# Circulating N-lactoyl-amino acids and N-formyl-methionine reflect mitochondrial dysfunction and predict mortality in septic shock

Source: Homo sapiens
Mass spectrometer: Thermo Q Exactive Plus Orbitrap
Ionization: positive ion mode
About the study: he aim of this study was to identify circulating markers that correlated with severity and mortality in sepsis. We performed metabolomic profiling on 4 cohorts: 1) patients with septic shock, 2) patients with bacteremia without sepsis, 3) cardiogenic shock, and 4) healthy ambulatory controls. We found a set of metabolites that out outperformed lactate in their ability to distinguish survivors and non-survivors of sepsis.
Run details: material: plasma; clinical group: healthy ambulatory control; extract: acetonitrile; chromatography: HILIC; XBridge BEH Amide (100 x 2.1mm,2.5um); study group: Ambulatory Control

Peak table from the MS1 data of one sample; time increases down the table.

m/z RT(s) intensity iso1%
178.071 311 9.5e4 -
409.112 311 7.3e4 -
408.180 311 7.3e4 -
267.031 311 7.1e4 -
206.122 311 6.5e4 -
133.097 311 6.3e4 -
148.060 311 6.3e4 -
109.060 311 6.3e4 -
163.035 311 6.3e4 -
477.213 311 5.7e4 -
398.187 311 4.9e4 -
346.020 311 4.7e4 -
203.045 312 6.0e5 -
209.065 312 5.1e5 -
174.113 312 5.0e5 -
168.096 312 4.1e5 -
281.164 312 2.2e5 -
337.142 312 1.5e5 -
415.133 312 1.4e5 -
421.151 312 1.3e5 -
188.092 312 1.3e5 -
254.089 312 1.3e5 -
463.157 312 9.7e4 -
187.079 312 9.6e4 -
146.980 312 9.4e4 -
309.106 312 8.8e4 -
193.099 312 7.8e4 -
361.020 312 6.8e4 -
97.076 312 5.7e4 -
136.062 312 5.1e4 -
214.090 312 5.0e4 -
261.011 312 4.3e4 -
232.118 312 4.0e4 -
120.066 313 8.5e5 -
132.066 313 8.4e5 -
514.265 313 6.1e5 21
80.050 313 5.9e5 -
80.948 313 5.0e5 -
277.090 313 3.2e5 -
303.196 313 2.8e5 -
285.116 313 2.7e5 -
74.060 313 2.7e5 -
497.238 313 2.2e5 -
144.982 313 2.1e5 -
82.945 313 1.9e5 -
164.092 313 1.4e5 -
105.068 313 1.4e5 -
302.094 313 1.2e5 -
88.039 313 1.1e5 -
82.065 313 6.2e4 -
218.139 313 5.8e4 -
265.116 313 5.2e4 -
316.083 313 3.3e4 -
268.052 314 6.0e5 -
283.140 314 1.2e5 -
210.073 314 9.2e4 -
195.074 314 8.3e4 -
138.066 314 4.3e4 -
127.050 316 8.5e5 -
344.134 316 7.9e5 19
372.136 316 7.8e5 -
366.116 316 7.5e5 -
350.154 316 7.4e5 12
291.106 316 7.3e5 -
263.074 316 6.5e5 11
132.077 316 3.1e5 -
142.086 316 3.1e5 -
313.046 316 2.7e5 -
190.107 316 2.6e5 -
289.089 316 2.1e5 -
191.103 316 2.1e5 -
146.092 316 2.0e5 -
343.064 316 2.0e5 -
248.976 316 1.9e5 -
413.141 316 1.8e5 -
316.103 316 1.5e5 -
208.089 316 1.4e5 -
175.119 316 1.4e5 -
288.087 316 9.8e4 -
398.125 316 9.4e4 -
208.118 316 7.9e4 -
189.123 316 5.7e4 -
124.039 316 5.2e4 -
228.232 316 4.4e4 -
195.088 316 3.8e4 -
185.092 316 3.6e4 -
87.055 316 3.5e4 -
245.083 317 6.0e5 -
229.088 317 3.0e5 -
205.118 317 2.9e5 -
285.156 317 2.8e5 -
249.085 317 2.4e5 -
110.071 317 2.1e5 -
215.139 317 2.0e5 -
81.045 317 1.9e5 -
99.055 317 1.8e5 -
307.138 317 1.7e5 -
245.150 317 1.5e5 -
147.113 317 1.4e5 -
318.095 317 1.4e5 -
